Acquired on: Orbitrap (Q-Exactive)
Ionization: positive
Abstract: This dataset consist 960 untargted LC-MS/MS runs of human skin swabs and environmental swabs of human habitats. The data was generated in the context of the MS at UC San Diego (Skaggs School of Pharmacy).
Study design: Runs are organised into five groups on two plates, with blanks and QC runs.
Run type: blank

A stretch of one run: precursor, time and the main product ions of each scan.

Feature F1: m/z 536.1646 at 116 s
           m/z    rel. int. %
       299.061          100.0
       167.058           44.4
       300.062           40.5
        91.059           19.3
       415.045           17.2
       281.052           10.5
       301.064            8.7
       344.980            8.3
       149.046            6.6
       239.099            6.6

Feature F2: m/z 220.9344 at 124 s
           m/z    rel. int. %
        90.977          100.0
       178.123           43.9
       119.049           37.5
       157.974           20.9
       163.039           17.6
       139.965           10.6
       111.970            9.7
        91.056            9.4
       163.078            7.4
       135.045            4.1

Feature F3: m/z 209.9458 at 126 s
           m/z    rel. int. %
       149.060          100.0
       105.035           29.5
        84.961           21.4
       192.105           16.4
       151.040           15.9
       179.073           14.2
        99.046           13.6
       133.103           11.5
       168.079           11.2
        93.071           10.5

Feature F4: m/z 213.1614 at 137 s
           m/z    rel. int. %
        88.076          100.0
       213.163           59.1
        84.960           43.7
       143.997           28.9
        89.061           25.6
       149.940           23.1
       115.052           23.1
        87.057           18.0
       195.126           17.4
       133.087           14.3

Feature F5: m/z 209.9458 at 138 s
           m/z    rel. int. %
       149.062          100.0
       105.035           57.2
        84.961           28.8
       192.104           21.9
       151.041           16.9
       177.057           16.6
        99.045           16.2
       193.125           14.1
       179.073           13.8
       109.103           13.3

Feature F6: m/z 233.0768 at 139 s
           m/z    rel. int. %
       233.076          100.0
       217.107           62.5
       170.958           43.8
       152.949           27.1
       173.083           23.9
       199.099           20.9
       211.943           20.4
        99.989           20.3
       117.999           15.8
       193.932           15.0

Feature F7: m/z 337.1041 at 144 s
           m/z    rel. int. %
       337.104          100.0
       256.268            4.2
       212.147            3.3
       124.863            2.9
        86.042            2.6

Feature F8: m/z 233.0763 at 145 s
           m/z    rel. int. %
       233.080          100.0
       217.110           85.6
       170.958           39.0
       173.081           38.2
       117.999           23.2
       155.072           23.1
       211.943           20.5
        88.023           19.5
       152.949           17.6
        99.988           10.0

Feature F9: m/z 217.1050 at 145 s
           m/z    rel. int. %
       217.108          100.0
       183.102           23.0
       130.034           19.1
       171.152           19.1
       173.119           17.5
       173.083           15.3
       155.072           14.1
       172.954           13.1
       172.136           12.5
       177.092           10.1

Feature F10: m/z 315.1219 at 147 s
           m/z    rel. int. %
       149.060          100.0
       105.035           16.6
       150.065           11.0
       268.917            2.8
       270.910            1.3
       250.904            1.1

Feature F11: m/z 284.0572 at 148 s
           m/z    rel. int. %
       261.041          100.0
       239.152           39.8
        89.061           26.7
       133.087           22.3
       262.048           15.3
       263.083            6.9
        89.056            6.4
       220.908            5.3
       217.083            4.7
       141.056            4.5

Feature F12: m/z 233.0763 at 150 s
           m/z    rel. int. %
       233.076          100.0
       170.960           29.8
       217.110           27.9
       117.999           22.0
       211.944           15.7
       152.949           15.1
        88.022           12.1
        99.988            8.6
       193.932            8.1
       199.135            7.4

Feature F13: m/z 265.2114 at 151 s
           m/z    rel. int. %
       220.906          100.0
       186.149           57.3
       238.919           14.1
       209.119           13.5
       249.152           13.1
        99.045           12.5
        90.978           11.4
       137.097           11.1
       109.066            9.0
        93.071            8.4

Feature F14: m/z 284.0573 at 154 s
           m/z    rel. int. %
       261.042          100.0
       239.153           24.2
        89.060           20.9
       133.088           18.8
       262.050           14.2
       156.013           14.1
       217.084            6.0
       245.072            5.2
       263.083            4.6
       263.048            4.4

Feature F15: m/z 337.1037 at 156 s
           m/z    rel. int. %
       149.073          100.0
       279.105           26.1
        90.978           25.9
       239.050           22.0

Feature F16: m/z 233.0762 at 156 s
           m/z    rel. int. %
       233.076          100.0
       170.960           22.4
       117.999           15.7
        99.988           13.8
        88.023           13.2
       199.136           12.9
       152.949           12.6
       211.943            7.3
       173.118            6.5
       206.981            5.8

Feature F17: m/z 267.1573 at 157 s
           m/z    rel. int. %
       267.156          100.0
       245.073           84.7
       263.080           44.9
       220.906           43.9
       227.059           36.8
       245.049           30.7
        90.978           17.4
        99.045           16.7
        89.061           12.9
       209.120            7.9

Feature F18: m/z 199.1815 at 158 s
           m/z    rel. int. %
       128.951          100.0
       146.961           91.9
       125.003           56.4
       158.964           53.2
       135.945           38.5
       199.180           37.3
       158.003           31.6
       153.956           30.8
        88.970           28.4
       114.056           26.8

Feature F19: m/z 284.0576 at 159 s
           m/z    rel. int. %
       261.042          100.0
       239.149           16.6
        89.060           16.2
       262.050           13.6
       217.084           10.4
       133.088            9.8
       225.024            6.9
       187.007            4.6
       263.083            4.5
       243.033            4.3

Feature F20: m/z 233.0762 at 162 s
           m/z    rel. int. %
       233.076          100.0
       170.958           22.4
       199.136           13.5
        88.023           12.0
       117.999           10.4
       173.119            9.9
       152.949            8.8
        99.988            8.6
       193.932            4.9
       109.102            4.4

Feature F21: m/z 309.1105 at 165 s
           m/z    rel. int. %
       245.069          100.0
       263.080           91.1
       227.058           24.7
       245.048           16.2
       246.077           11.2
       264.087            8.7
       140.069            3.4
       245.031            3.2
       264.921            3.0
       246.908            2.6

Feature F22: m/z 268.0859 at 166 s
           m/z    rel. int. %
       245.073          100.0
       263.079           63.7
       227.063           44.1
       245.049           31.8
       123.082            9.2
        90.978            8.5
       233.119            8.4
       246.076            7.9
       189.046            7.7
        81.071            6.9

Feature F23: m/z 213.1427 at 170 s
           m/z    rel. int. %
       213.145          100.0
        88.076           66.9
       145.043           25.1
       149.941           23.9
       129.048           21.6
        84.960           21.2
       143.997           15.7
       195.135           13.3
        87.057           13.3
       115.052           12.7

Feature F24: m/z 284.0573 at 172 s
           m/z    rel. int. %
       261.041          100.0
       217.082           22.5
        89.061           18.1
       262.049           17.6
       239.153           17.2
       133.087           15.3
       243.034            4.7
        99.045            4.4
       220.907            3.8
       253.088            3.4

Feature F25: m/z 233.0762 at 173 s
           m/z    rel. int. %
       233.076          100.0
       170.960           37.5
       199.136           34.0
       117.999           23.2
       109.103           23.0
        99.988           22.7
        88.023           22.1
       152.949           17.0
       206.982           16.8
       193.931           10.8

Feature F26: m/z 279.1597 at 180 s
           m/z    rel. int. %
       149.023          100.0
       216.144           27.8
        90.977           25.6
       234.964           16.7
       150.028            6.6
       279.159            6.3
        80.949            6.0
       216.953            5.7
       211.077            4.7
       167.035            4.4

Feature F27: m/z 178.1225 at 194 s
           m/z    rel. int. %
       178.125          100.0
       119.049           36.7
        91.056           13.2
        88.022            6.4
       147.044            4.6
       120.054            3.0
       113.965            2.9
       161.061            2.8
       131.976            2.7
       116.003            2.1

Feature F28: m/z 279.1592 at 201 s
           m/z    rel. int. %
       149.023          100.0
       216.141           42.3
        90.978           20.0
       234.964           13.9
       279.162           13.0
       150.028           11.1
       217.146            6.9
       167.036            5.2
       207.104            4.9
       127.040            4.6

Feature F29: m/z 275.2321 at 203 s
           m/z    rel. int. %
       212.164          100.0
        99.987           37.8
       117.998           33.7
       229.994           29.5
       211.984           24.3
       213.167           15.0
       206.982           12.0
       230.178           10.8
       188.970            8.3
       241.146            8.0

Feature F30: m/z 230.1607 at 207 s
           m/z    rel. int. %
       212.164          100.0
       195.141           35.2
       149.134           30.0
       174.130           28.1
        81.071           21.7
       166.161           19.8
       230.159           16.2
       213.151           10.2
       109.102            9.8
       185.105            8.9

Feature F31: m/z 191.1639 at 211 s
           m/z    rel. int. %
       128.019          100.0
       105.964           55.9
       167.979           44.8
       133.066           44.7
       107.960           42.1
       139.982           26.0
       146.032           24.7
       161.060           24.5
       169.042           19.8
       123.966           18.3

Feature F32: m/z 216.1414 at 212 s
           m/z    rel. int. %
       216.141          100.0
       171.149           33.6
       130.032           19.5
       176.148           12.5
        92.054           12.4
        95.087           11.0
       183.103            5.6
       151.939            5.3
       172.155            4.8
       163.150            4.8

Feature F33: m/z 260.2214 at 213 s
           m/z    rel. int. %
        90.977          100.0
       215.052           55.7
       113.060           23.7
       149.025           15.1
       220.937           14.0
       198.051           11.7
       172.954            6.5
       237.909            5.8
       116.054            5.8
       179.120            5.8

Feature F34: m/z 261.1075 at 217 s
           m/z    rel. int. %
       261.107          100.0
        90.977           72.9
       215.056           13.2
       149.025            7.0
       123.081            5.8
        81.071            5.6
       209.157            5.2
       118.087            5.1
       237.911            4.9
       113.061            4.8

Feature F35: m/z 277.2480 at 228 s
           m/z    rel. int. %
       149.023          100.0
       216.145           75.2
        90.978           20.0
       213.926           17.4
       107.968           12.8
        80.949           12.6
       105.071            8.9
       233.134            7.8
       219.060            6.0
       119.087            5.0

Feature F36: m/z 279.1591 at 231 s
           m/z    rel. int. %
       149.023          100.0
       216.141           73.2
        90.977           27.1
       279.161           19.0
       234.963           10.8
       150.028            7.1
       217.145            5.5
       123.082            4.0
       111.082            3.9
       249.238            3.7

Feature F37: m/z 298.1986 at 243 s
           m/z    rel. int. %
        81.019          100.0
        94.027           41.5
       236.162           21.9
       150.091           16.7
       221.174           16.4
       164.107           12.5
       136.075           12.4
       192.138           11.7
       108.043           10.1
       122.059            9.2

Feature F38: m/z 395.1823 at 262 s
           m/z    rel. int. %
       395.182          100.0
        85.066           12.5
       287.204            4.0
       251.182            3.5
       269.191            3.3
       294.028            3.0
       317.755            2.9
       351.058            2.7
       129.117            2.6
       151.030            2.5

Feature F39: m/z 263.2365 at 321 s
           m/z    rel. int. %
        95.086          100.0
       245.226           87.7
        81.070           86.5
       109.102           76.7
       123.117           45.1
       121.101           42.8
       161.132           33.1
       133.101           31.2
       147.117           29.4
       107.086           29.0

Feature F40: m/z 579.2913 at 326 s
           m/z    rel. int. %
       301.141          100.0
       302.144           19.5
       406.228            4.2
        89.061            2.1
       303.152            1.8
       405.233            1.3
       407.239            1.2
       109.103            1.1

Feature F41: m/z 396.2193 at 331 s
           m/z    rel. int. %
       355.192          100.0
       337.182           97.7
       335.166           32.5
       338.185           25.0
       356.195           20.1
       121.065           18.8
       373.189           13.5
       149.025           10.5
        89.061           10.2
       271.158            9.8

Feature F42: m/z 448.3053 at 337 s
           m/z    rel. int. %
       201.127          100.0
       375.216           67.7
       319.154           57.9
       145.065           32.9
       273.148           21.8
       376.219           21.7
       301.143           21.1
       202.131           17.6
       257.190           16.5
       320.157           14.0

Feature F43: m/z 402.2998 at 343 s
           m/z    rel. int. %
       273.148          100.0
       329.211           61.5
       133.065           57.2
       189.127           23.6
       274.151           22.5
       141.091           22.0
       330.214           17.1
       134.068            6.2
       245.190            6.1
       171.138            5.2

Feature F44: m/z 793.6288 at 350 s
           m/z    rel. int. %
       250.177          100.0
        81.019           69.1
       236.162           40.4
        94.027           28.9
       266.172           27.8
       221.174           25.6
       178.122           14.3
       406.338           14.0
       407.339           13.6
       362.309           12.4

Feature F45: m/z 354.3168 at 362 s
           m/z    rel. int. %
        95.016          100.0
       331.303           69.2
        93.037           63.7
       117.073           63.3
       131.089           52.7
       313.292           49.1
        79.022           49.0
        97.102           26.8
       332.304           26.4
        85.077           25.9

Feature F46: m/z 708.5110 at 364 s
           m/z    rel. int. %
       495.265          100.0
       439.202           55.0
       551.328           53.5
       663.453           52.2
       607.390           50.0
       496.269           38.2
       383.140           27.3
       664.456           27.1
       608.392           23.6
       552.331           22.3

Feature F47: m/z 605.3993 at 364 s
           m/z    rel. int. %
       605.401          100.0
       475.339           14.5
        95.086           10.5
       349.168           10.5
       447.315            6.6
       199.135            5.5
       480.436            5.4
       476.351            4.6
       153.054            2.4
       110.072            2.1

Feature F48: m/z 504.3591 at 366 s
           m/z    rel. int. %
       347.176          100.0
       291.114           54.6
       403.239           54.3
       459.303           34.5
       348.181           30.0
       235.055           24.7
       404.244           20.6
       460.307           15.3
       292.122           11.0
       109.102            3.4

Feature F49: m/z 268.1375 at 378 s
           m/z    rel. int. %
        98.985          100.0
       195.123           92.7
        89.060           53.0
       223.121           39.4
       110.073           29.8
       268.134           26.3
       228.235           22.3
        95.087           18.2
       227.107           15.0
       133.087           14.9

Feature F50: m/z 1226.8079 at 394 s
           m/z    rel. int. %
       259.169          100.0
       260.172           15.1
       203.106           11.9
       219.174            9.0
       259.143            5.0
       259.131            3.6
       219.102            2.2
       188.083            2.0
       163.112            2.0
       161.098            1.8

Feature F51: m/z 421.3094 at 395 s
           m/z    rel. int. %
       421.309          100.0
       365.247           16.7
       366.250            5.7
       309.184            4.6
       310.189            1.2
       367.260            0.7

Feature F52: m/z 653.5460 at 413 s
           m/z    rel. int. %
       264.123          100.0
       282.133           81.3
       192.138           40.6
       190.122           18.6
       265.126           17.5
       283.137           16.8
       236.128           16.4
       163.111           11.6
       165.130            8.9
       218.121            8.8

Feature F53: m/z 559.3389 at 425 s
           m/z    rel. int. %
       279.027          100.0
       222.964           85.8
       335.090           13.9
       280.030           13.4
       204.954           11.7
       281.028            7.8
       128.924            7.7
       223.968            7.6
        95.050            5.8
       261.016            5.8

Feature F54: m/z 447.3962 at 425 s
           m/z    rel. int. %
        85.102          100.0
        82.990           99.4
       110.072           23.0
        85.077           13.5
       319.158           11.7
       201.130            9.7
       375.219            9.6
       222.967            7.8
        83.086            7.2
       317.203            5.9

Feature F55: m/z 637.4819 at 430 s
           m/z    rel. int. %
       619.471          100.0
       233.190           63.1
       620.475           56.4
       563.409           33.3
       295.170           24.2
       349.215           19.6
       433.271           18.9
       177.130           15.1
       293.154           14.1
       234.197           13.3

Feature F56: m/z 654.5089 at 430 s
           m/z    rel. int. %
       619.471          100.0
       620.475           58.4
       233.190           41.2
       295.169           16.6
       563.411           15.0
       637.479           14.6
       349.216           12.9
       581.418           12.4
       638.490           11.2
       564.413           10.8

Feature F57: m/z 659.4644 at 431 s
           m/z    rel. int. %
       659.464          100.0
       117.091            6.6
       419.263            5.5
       491.285            4.4
       175.135            3.5
       115.077            2.0
        87.045            1.8
       492.286            1.4
        99.082            1.3
       233.176            1.1

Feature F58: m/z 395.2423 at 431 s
           m/z    rel. int. %
       395.241          100.0
       349.234           33.7
       303.235            9.7
       112.088            8.4
       350.243            4.1
        85.077            3.2
       110.072            3.1
        85.066            2.7
        75.975            2.5
       254.119            2.4

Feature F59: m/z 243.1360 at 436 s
           m/z    rel. int. %
       202.108          100.0
       161.082           79.3
       220.119           73.2
       226.180           61.2
       243.135           33.7
       179.092           25.6
       120.056           23.2
       107.968           14.4
       203.117           12.5
       180.177           12.1

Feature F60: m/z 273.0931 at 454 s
           m/z    rel. int. %
       174.009          100.0
       273.094           83.0
       165.008           82.5
       176.007           41.7
       167.006           35.2
       146.998           34.6
       148.996           13.0
       232.069           11.8
       150.105           11.6
       175.005            5.4

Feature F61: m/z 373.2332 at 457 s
           m/z    rel. int. %
       327.227          100.0
        90.977           71.0
       373.238           26.1
       328.233           17.6
        85.077            6.2
       112.088            4.9
       185.081            4.8
       215.827            4.5
       141.054            4.0
       175.005            4.0

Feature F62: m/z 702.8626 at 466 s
           m/z    rel. int. %
       226.951          100.0
       158.964           47.2
        90.977           35.8
       362.926           21.2
       294.938            7.4
       430.913            6.7
       227.955            4.5
       363.929            1.8
       228.955            1.4
       159.967            1.1

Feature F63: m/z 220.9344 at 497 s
           m/z    rel. int. %
        90.977          100.0
       178.123           47.7
       119.049           32.1
       157.974           21.5
       139.963           15.1
       163.039           13.4
       111.970           11.1
        91.056           10.6
       135.046           10.6
       198.021            8.8

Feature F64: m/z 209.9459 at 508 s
           m/z    rel. int. %
       149.060          100.0
       105.034           52.4
        99.045           22.0
       179.073           21.6
       177.057           19.6
       109.102           16.4
       193.088           14.1
        95.087           14.0
        87.045           12.9
        83.087           12.8

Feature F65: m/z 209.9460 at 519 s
           m/z    rel. int. %
       149.060          100.0
       105.034           42.8
       192.105           21.9
       151.041           21.4
        99.046           20.3
       109.103           15.7
       179.073           15.6
       177.057           14.3
       133.103           13.9
        93.071           10.7

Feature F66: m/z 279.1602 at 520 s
           m/z    rel. int. %
       149.023          100.0
        90.978           12.0
       150.028           10.5
       228.916            8.4
       256.913            7.3
       218.931            4.1
       200.921            3.7
        84.961            3.7
       246.927            3.7
       229.907            3.3

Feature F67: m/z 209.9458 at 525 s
           m/z    rel. int. %
       149.060          100.0
       105.035           48.5
       192.102           31.4
       151.041           22.6
        99.045           20.4
       109.102           15.4
       177.057           14.6
       151.077           13.2
       133.103           12.7
       179.072            8.6

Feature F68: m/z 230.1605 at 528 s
           m/z    rel. int. %
       208.955          100.0
       128.084           33.3
       226.969           30.9
       230.164           27.1
       164.984           15.0
       185.105           13.3
        84.961           12.6
       192.913            9.1
       188.998            8.2
       210.924            7.7

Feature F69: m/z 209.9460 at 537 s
           m/z    rel. int. %
       149.060          100.0
       105.034           40.7
        99.045           21.0
       179.073           17.6
       133.103           15.1
       192.105           15.0
       151.041           14.1
       177.056           12.0
       170.987           10.7
        83.087            7.8

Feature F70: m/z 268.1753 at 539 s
           m/z    rel. int. %
       244.885          100.0
       216.895           42.0
       234.905           30.4
       246.887           13.9
       223.118            8.6
        95.087            8.5
       195.125            8.1
        89.061            8.0
       186.137            7.9
       190.916            7.9
